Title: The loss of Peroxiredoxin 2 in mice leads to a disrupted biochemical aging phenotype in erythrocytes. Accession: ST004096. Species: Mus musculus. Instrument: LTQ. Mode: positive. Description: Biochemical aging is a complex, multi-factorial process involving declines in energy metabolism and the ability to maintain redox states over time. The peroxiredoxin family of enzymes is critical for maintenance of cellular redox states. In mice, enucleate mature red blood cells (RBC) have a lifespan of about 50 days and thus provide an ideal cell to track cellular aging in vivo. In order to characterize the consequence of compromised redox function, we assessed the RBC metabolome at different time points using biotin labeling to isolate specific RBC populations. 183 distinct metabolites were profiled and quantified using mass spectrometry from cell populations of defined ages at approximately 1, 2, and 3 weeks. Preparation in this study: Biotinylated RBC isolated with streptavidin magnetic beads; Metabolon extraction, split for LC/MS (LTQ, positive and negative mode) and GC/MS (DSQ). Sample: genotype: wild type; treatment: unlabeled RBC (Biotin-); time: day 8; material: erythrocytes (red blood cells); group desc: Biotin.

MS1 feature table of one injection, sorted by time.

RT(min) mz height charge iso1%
6.27 529.3 2.8e4 - -
6.27 848.4 2.7e4 - -
6.27 309.3 2.5e4 - -
6.27 272.1 2.3e4 - -
6.27 822.6 2.2e4 - -
6.27 633.9 1.9e4 - -
6.27 818.2 1.9e4 1 41
6.27 719.1 1.9e4 - -
6.27 627.1 1.4e4 - -
6.27 329.9 5.1e4 - -
6.27 851.1 4.2e4 - -
6.27 301.9 3.7e4 - -
6.27 875.9 3.6e4 - -
6.27 226.2 3.3e4 - -
6.27 878.3 3.2e4 - -
6.27 507.2 3.2e4 - -
6.27 308.1 3.2e4 - -
6.27 245.0 3.1e4 - -
6.27 299.0 2.9e4 - -
6.27 904.6 2.8e4 - -
6.27 413.5 2.8e4 - -
6.27 867.9 2.6e4 - -
6.27 498.1 2.6e4 - -
6.27 254.0 2.5e4 - -
6.27 509.5 2.4e4 - -
6.27 388.2 2.3e4 - -
6.27 792.3 2.3e4 1 72
6.27 466.3 2.0e4 - -
6.27 540.2 1.8e4 - -
6.27 316.2 1.6e4 - -
6.27 333.9 1.6e4 - -
6.27 760.6 1.5e4 - -
6.27 622.2 1.4e4 - -
6.27 630.1 1.4e4 - -
6.28 495.3 5.3e4 1 34
6.28 408.8 5.1e4 - -
6.28 823.5 3.9e4 - -
6.28 837.2 3.2e4 - -
6.28 838.4 3.2e4 - -
6.28 215.1 3.0e4 - -
6.28 251.1 2.5e4 - -
6.28 840.7 2.3e4 - -
6.28 415.3 2.3e4 - -
6.28 480.1 2.1e4 1 33
6.28 437.2 2.0e4 - -
6.28 817.4 1.8e4 - -
6.28 815.2 1.6e4 - -
6.28 477.3 1.4e4 - -
6.28 476.3 1.4e4 - -
6.28 550.8 1.1e4 - -
6.29 856.0 6.4e4 - -
6.29 100.2 4.8e4 - -
6.29 330.6 4.5e4 - -
6.29 297.1 3.6e4 - -
6.29 236.1 2.4e4 - -
6.29 422.0 2.0e4 - -
6.29 723.6 1.9e4 - -
6.29 888.7 1.2e4 - -
6.29 200.0 8.5e4 - -
6.29 410.0 6.4e4 - -
6.29 283.0 3.7e4 - -
6.29 288.1 2.7e4 - -
6.29 242.1 2.4e4 - -
6.29 289.0 2.3e4 - -
6.29 266.2 1.9e4 - -
6.29 584.1 1.6e4 - -
6.29 317.0 1.5e4 - -
6.29 570.2 1.4e4 - -
6.29 277.1 1.3e4 - -
6.29 366.1 1.3e4 - -
6.30 130.2 4.6e4 - -
6.30 219.0 3.8e4 - -
6.30 294.1 3.3e4 - -
6.30 104.2 3.2e4 - -
6.30 320.8 3.0e4 - -
6.30 318.8 2.8e4 - -
6.30 546.1 2.8e4 - -
6.30 331.6 2.0e4 - -
6.31 203.0 8.9e4 - -
6.31 213.0 4.7e4 - -
6.31 274.1 3.0e4 - -
6.31 320.0 2.9e4 - -
6.31 190.1 2.8e4 - -
6.31 310.9 2.5e4 - -
6.31 233.0 2.5e4 - -
6.31 300.0 2.4e4 - -
6.31 367.2 2.3e4 - -
6.31 248.1 2.0e4 - -
6.31 302.9 2.0e4 - -
6.31 276.1 1.9e4 - -
6.31 261.1 1.5e4 - -
6.31 342.0 1.4e4 - -
6.31 349.0 1.3e4 - -
6.31 684.2 1.1e4 - -
6.31 361.8 1.1e4 - -
6.31 229.1 8.1e4 - -
6.31 171.2 6.0e4 - -
6.31 245.3 5.5e4 - -
6.31 256.1 3.5e4 - -
6.31 228.1 2.6e4 - -
